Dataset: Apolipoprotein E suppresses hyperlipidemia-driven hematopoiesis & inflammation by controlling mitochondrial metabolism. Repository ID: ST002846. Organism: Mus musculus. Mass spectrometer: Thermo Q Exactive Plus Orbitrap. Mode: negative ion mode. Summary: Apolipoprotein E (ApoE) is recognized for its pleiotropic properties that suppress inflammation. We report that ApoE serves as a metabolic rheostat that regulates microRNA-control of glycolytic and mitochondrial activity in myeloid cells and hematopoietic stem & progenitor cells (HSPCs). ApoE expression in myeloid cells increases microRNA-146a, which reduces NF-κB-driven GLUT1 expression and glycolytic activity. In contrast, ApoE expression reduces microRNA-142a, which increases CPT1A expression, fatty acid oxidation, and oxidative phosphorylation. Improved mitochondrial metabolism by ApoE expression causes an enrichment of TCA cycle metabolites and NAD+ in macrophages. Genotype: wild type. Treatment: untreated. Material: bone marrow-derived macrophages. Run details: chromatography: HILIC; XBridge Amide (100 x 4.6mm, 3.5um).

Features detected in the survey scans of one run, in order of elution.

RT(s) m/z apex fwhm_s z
73 73.030 4.9e5 36 -
74 142.020 6.0e5 148 -
76 141.012 1.0e5 100 -
76 195.906 8.1e4 143 -
78 69.010 7.4e5 29 -
79 88.041 1.0e6 12 -
85 130.957 5.5e5 38 -
86 119.031 8.0e4 38 -
88 69.010 7.7e5 12 -
88 91.030 1.9e5 12 -
90 125.900 7.2e4 48 -
92 124.999 6.0e4 128 -
93 116.072 1.2e6 21 -
95 119.031 8.2e4 35 -
95 272.883 7.7e4 162 -
97 140.670 6.3e4 71 -
97 118.766 5.9e4 74 -
98 88.041 1.1e6 14 -
102 141.366 5.4e4 16 -
104 69.010 7.7e5 14 -
105 88.041 1.0e6 12 -
107 73.030 4.6e5 26 -
109 116.973 7.9e5 12 -
112 73.030 4.9e5 22 -
116 132.955 2.1e5 169 -
117 60.020 5.4e4 22 -
119 88.041 1.0e6 10 -
119 69.010 8.1e5 17 1
119 119.018 7.9e5 14 -
121 165.020 2.4e5 148 -
121 91.030 2.2e5 47 -
121 232.925 1.7e5 148 -
121 158.910 1.1e5 50 -
121 125.900 8.7e4 35 -
121 310.902 6.2e4 57 -
124 119.017 9.3e5 9 -
126 88.041 1.0e6 9 -
128 141.012 1.0e5 71 -
130 130.957 5.7e5 22 -
130 119.032 8.6e4 33 -
131 69.010 8.5e5 22 -
131 281.001 1.8e5 33 -
131 133.053 9.7e4 55 -
131 196.995 8.7e4 119 -
133 354.985 8.5e4 33 -
133 356.982 5.5e4 34 -
136 267.091 5.3e5 28 -
136 123.902 2.7e5 131 -
136 302.056 2.2e5 141 -
136 319.008 2.0e5 28 1
136 243.046 1.2e5 24 -
136 327.068 1.1e5 17 -
138 215.015 8.1e5 19 -
138 190.971 3.1e5 36 -
138 217.012 2.7e5 21 -
138 192.968 2.4e5 17 -
138 351.112 8.4e4 16 -
140 259.041 7.3e4 72 -
140 268.948 6.0e4 12 -
140 181.054 5.3e4 53 -
142 217.003 8.6e5 174 1
142 236.953 4.1e5 84 -
142 398.105 9.9e4 24 -
142 277.096 8.5e4 34 -
142 202.026 7.4e4 34 -
143 88.041 1.1e6 14 -
143 154.037 1.3e5 19 -
143 277.033 5.4e4 95 -
147 201.026 6.9e5 170 -
147 203.023 9.7e4 53 -
147 300.068 5.2e4 81 -
148 271.041 1.1e5 83 -
148 273.057 1.1e5 48 -
148 237.953 6.7e4 29 -
148 328.959 6.3e4 74 -
152 88.041 1.1e6 10 -
152 69.010 7.7e5 78 -
152 130.957 5.8e5 22 -
152 250.982 4.7e5 72 -
152 175.002 2.9e5 124 -
152 91.030 2.1e5 21 -
154 208.935 1.4e6 143 -
154 173.004 8.7e5 114 -
154 210.932 5.2e5 145 -
154 252.979 1.7e5 78 -
154 275.036 1.4e5 93 -
154 288.909 1.1e5 109 -
154 125.900 9.1e4 38 -
154 141.365 6.1e4 38 -
157 286.912 2.7e5 136 -
157 141.013 9.1e4 31 -
159 525.941 6.7e5 10 1
159 575.926 2.4e5 10 -
159 522.942 1.4e5 10 -
159 119.032 8.1e4 24 -
159 156.986 6.6e4 88 -
160 119.017 9.3e5 89 -
160 448.934 3.9e5 10 1
160 539.957 1.3e5 10 -
160 141.012 1.1e5 43 -
160 498.893 9.8e4 9 -
160 460.934 9.3e4 12 -
160 62.021 8.1e4 177 -
160 498.969 7.7e4 12 -
160 156.984 7.3e4 133 -
162 348.941 4.6e5 12 -
162 359.996 1.5e5 14 -
162 498.961 6.3e4 9 -
164 489.278 1.2e6 9 1
164 298.943 1.1e6 12 1
164 612.957 7.9e5 10 1
164 507.053 4.7e5 12 1
164 712.952 1.5e5 10 -
164 284.053 1.3e5 10 -
164 568.966 7.9e4 8 -
166 259.036 1.0e6 8 1
166 465.305 6.8e5 10 1
166 284.114 4.1e5 12 1
166 468.971 3.9e5 10 -
166 462.964 3.4e5 10 -
166 239.067 3.3e5 8 -
166 244.908 3.0e5 10 -
166 248.946 2.2e5 10 -
166 234.976 1.8e5 127 -
166 349.243 1.5e5 8 -
166 248.903 1.2e5 8 -
166 298.094 1.2e5 12 -
166 562.959 1.1e5 8 -
166 485.222 9.8e4 7 -
166 626.232 9.8e4 10 -
166 312.110 9.5e4 10 -
166 125.900 8.2e4 10 -
166 341.180 8.0e4 7 -
166 393.232 7.0e4 7 -
166 140.842 5.9e4 21 -
166 314.981 5.7e4 50 -
167 321.211 1.3e6 8 1
167 637.310 7.2e5 10 1
167 317.140 5.7e5 10 1
167 335.227 3.8e5 10 -
167 246.906 2.9e5 10 -
167 238.994 1.5e5 172 -
167 105.960 1.4e5 10 -
167 365.238 1.4e5 17 -
167 639.289 1.4e5 8 -
167 655.007 1.0e5 7 -
167 455.188 1.0e5 8 -
167 654.113 8.5e4 8 -
167 407.248 8.4e4 8 -
167 367.232 6.6e4 8 -
167 418.975 6.3e4 8 -
167 326.128 5.9e4 7 -
169 351.222 1.2e6 10 1
169 314.125 8.3e5 20 -
169 395.248 6.8e5 10 1
169 270.135 5.3e5 15 1
169 91.022 3.7e5 7 -
169 362.970 3.7e5 10 -
169 153.869 2.3e5 18 -
169 155.866 2.0e5 5 -
169 148.953 1.7e5 12 -
169 365.201 1.6e5 18 -
169 497.947 1.6e5 8 -
169 105.989 1.6e5 12 -
169 318.981 1.6e5 8 -
169 138.890 1.1e5 8 -
169 446.191 9.3e4 20 -
169 225.016 9.2e4 10 -
169 507.369 7.6e4 7 -
169 160.062 5.7e4 60 -
169 746.406 5.5e4 7 -
171 312.973 1.2e6 13 -
171 323.190 9.6e5 13 1
171 243.124 3.9e5 15 -
171 98.949 2.3e5 17 -
171 195.088 8.2e4 27 -
171 299.110 8.1e4 10 -
171 529.463 7.3e4 10 -
171 121.014 7.0e4 17 -
171 698.292 6.6e4 10 -
172 268.983 8.2e5 12 -
172 381.233 7.9e5 12 1
172 404.220 5.1e5 13 1
172 330.035 4.9e5 15 -
172 332.032 3.5e5 15 -
172 149.010 3.3e5 15 -
172 439.275 3.3e5 16 -
172 671.271 2.8e5 12 1
172 155.144 2.4e5 18 -
172 291.091 2.3e5 13 -
172 157.006 1.0e5 175 -
172 236.971 7.6e4 62 -
172 334.028 5.7e4 7 -
174 256.119 9.7e5 16 1
174 367.216 6.2e5 16 1
174 91.022 5.8e5 8 -
174 423.328 3.9e5 8 1
174 425.259 3.8e5 13 -
174 77.260 3.5e5 8 -
174 77.259 2.1e5 8 -
